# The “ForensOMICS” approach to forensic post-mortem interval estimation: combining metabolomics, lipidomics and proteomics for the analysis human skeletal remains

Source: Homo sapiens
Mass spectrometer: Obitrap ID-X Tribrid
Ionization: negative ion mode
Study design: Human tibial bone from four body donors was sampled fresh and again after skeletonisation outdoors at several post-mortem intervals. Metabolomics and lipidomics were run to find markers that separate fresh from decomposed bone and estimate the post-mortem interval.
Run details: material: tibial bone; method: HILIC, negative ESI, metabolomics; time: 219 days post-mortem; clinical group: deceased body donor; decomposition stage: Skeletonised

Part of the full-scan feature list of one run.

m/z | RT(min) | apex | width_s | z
997.674 | 8.64 | 3.3e4 | 6 | 1
633.591 | 8.64 | 3.2e4 | 5 | -
630.522 | 8.64 | 2.7e4 | 5 | -
663.602 | 8.65 | 5.1e4 | 7 | 1
1178.774 | 8.65 | 4.2e4 | 5 | 1
753.409 | 8.65 | 2.9e4 | 48 | -
705.612 | 8.66 | 4.8e4 | 5 | 1
622.539 | 8.66 | 3.3e4 | 7 | -
563.538 | 8.67 | 1.3e5 | 11 | 1
629.528 | 8.67 | 5.2e4 | 3 | -
704.545 | 8.67 | 4.6e4 | 9 | 1
893.663 | 8.67 | 3.3e4 | 4 | -
684.555 | 8.67 | 3.2e4 | 4 | -
1114.733 | 8.67 | 2.9e4 | 3 | -
537.523 | 8.68 | 1.4e5 | 5 | 1
1031.684 | 8.68 | 4.5e4 | 5 | 1
885.627 | 8.68 | 2.9e4 | 5 | -
817.641 | 8.69 | 1.5e5 | 6 | 1
356.279 | 8.69 | 8.3e4 | 5 | 1
644.536 | 8.69 | 7.1e4 | 5 | -
668.464 | 8.69 | 3.0e4 | 4 | -
632.487 | 8.70 | 1.3e5 | 4 | 1
654.565 | 8.70 | 1.0e5 | 6 | -
614.526 | 8.70 | 8.8e4 | 6 | -
625.558 | 8.70 | 8.5e4 | 5 | -
793.594 | 8.70 | 7.4e4 | 6 | 1
750.534 | 8.70 | 6.5e4 | 9 | 1
886.460 | 8.70 | 4.3e4 | 56 | -
674.394 | 8.70 | 4.2e4 | 26 | -
861.579 | 8.70 | 3.9e4 | 6 | -
646.533 | 8.70 | 3.8e4 | 5 | -
739.535 | 8.70 | 3.7e4 | 36 | -
446.261 | 8.70 | 3.3e4 | 9 | -
699.593 | 8.70 | 3.2e4 | 5 | -
833.451 | 8.70 | 3.2e4 | 35 | -
1044.700 | 8.70 | 2.7e4 | 6 | -
589.554 | 8.71 | 7.3e4 | 7 | 1
1074.716 | 8.71 | 6.7e4 | 6 | 1
527.287 | 8.71 | 3.9e4 | 49 | -
1152.758 | 8.71 | 3.3e4 | 6 | 1
723.407 | 8.71 | 3.3e4 | 25 | -
1008.734 | 8.72 | 8.4e4 | 10 | -
764.453 | 8.72 | 6.2e4 | 43 | -
838.554 | 8.72 | 4.8e4 | 4 | 1
755.612 | 8.72 | 3.3e4 | 6 | -
883.598 | 8.72 | 2.8e4 | 16 | -
733.589 | 8.73 | 9.9e4 | 6 | -
828.672 | 8.73 | 5.9e4 | 5 | -
749.537 | 8.73 | 5.1e4 | 8 | -
789.474 | 8.73 | 4.2e4 | 34 | 1
830.579 | 8.73 | 4.0e4 | 4 | -
534.282 | 8.73 | 3.9e4 | 6 | -
761.582 | 8.73 | 3.0e4 | 15 | -
855.630 | 8.74 | 7.3e4 | 7 | 1
728.603 | 8.74 | 3.6e4 | 6 | 1
852.571 | 8.75 | 7.7e4 | 5 | 1
643.374 | 8.75 | 7.0e4 | 70 | -
862.658 | 8.75 | 4.8e4 | 5 | 1
799.426 | 8.75 | 4.1e4 | 19 | -
488.321 | 8.75 | 3.5e4 | 36 | -
718.573 | 8.75 | 3.0e4 | 5 | -
838.675 | 8.76 | 5.6e4 | 4 | 1
938.629 | 8.76 | 3.2e4 | 24 | -
920.555 | 8.76 | 2.8e4 | 3 | -
688.587 | 8.76 | 2.8e4 | 9 | -
723.591 | 8.77 | 6.8e4 | 9 | -
724.595 | 8.77 | 5.3e4 | 8 | -
377.242 | 8.77 | 3.2e4 | 5 | -
846.620 | 8.78 | 1.4e5 | 5 | 1
746.567 | 8.78 | 4.1e4 | 6 | -
829.602 | 8.79 | 8.9e4 | 5 | 1
719.563 | 8.79 | 6.0e4 | 8 | 1
565.518 | 8.79 | 3.3e4 | 4 | -
879.552 | 8.79 | 3.1e4 | 25 | -
642.565 | 8.80 | 2.7e4 | 5 | -
776.599 | 8.81 | 5.7e4 | 6 | -
726.609 | 8.82 | 1.3e5 | 15 | -
742.618 | 8.82 | 8.5e4 | 6 | 1
700.583 | 8.82 | 7.9e4 | 5 | 1
732.588 | 8.82 | 5.3e4 | 6 | -
741.589 | 8.82 | 4.3e4 | 6 | -
797.678 | 8.82 | 2.8e4 | 12 | -
846.665 | 8.82 | 1.1e5 | 6 | 1
893.663 | 8.82 | 3.9e4 | 4 | 1
872.680 | 8.82 | 3.1e4 | 5 | -
629.545 | 8.83 | 7.6e4 | 6 | 1
673.391 | 8.83 | 7.5e4 | 75 | -
726.532 | 8.83 | 4.4e4 | 5 | -
712.607 | 8.83 | 3.3e4 | 8 | -
728.556 | 8.83 | 3.2e4 | 5 | -
574.847 | 8.84 | 3.1e4 | 11 | -
536.882 | 8.85 | 2.8e4 | 6 | -
512.876 | 8.85 | 2.7e4 | 34 | -
682.596 | 8.86 | 1.5e5 | 6 | 1
1016.721 | 8.86 | 1.3e5 | 5 | 1
599.526 | 8.86 | 1.1e5 | 5 | 1
672.568 | 8.86 | 1.0e5 | 5 | 1
600.373 | 8.86 | 6.1e4 | 119 | -
1085.717 | 8.86 | 5.3e4 | 8 | 1
626.545 | 8.86 | 4.5e4 | 4 | 1
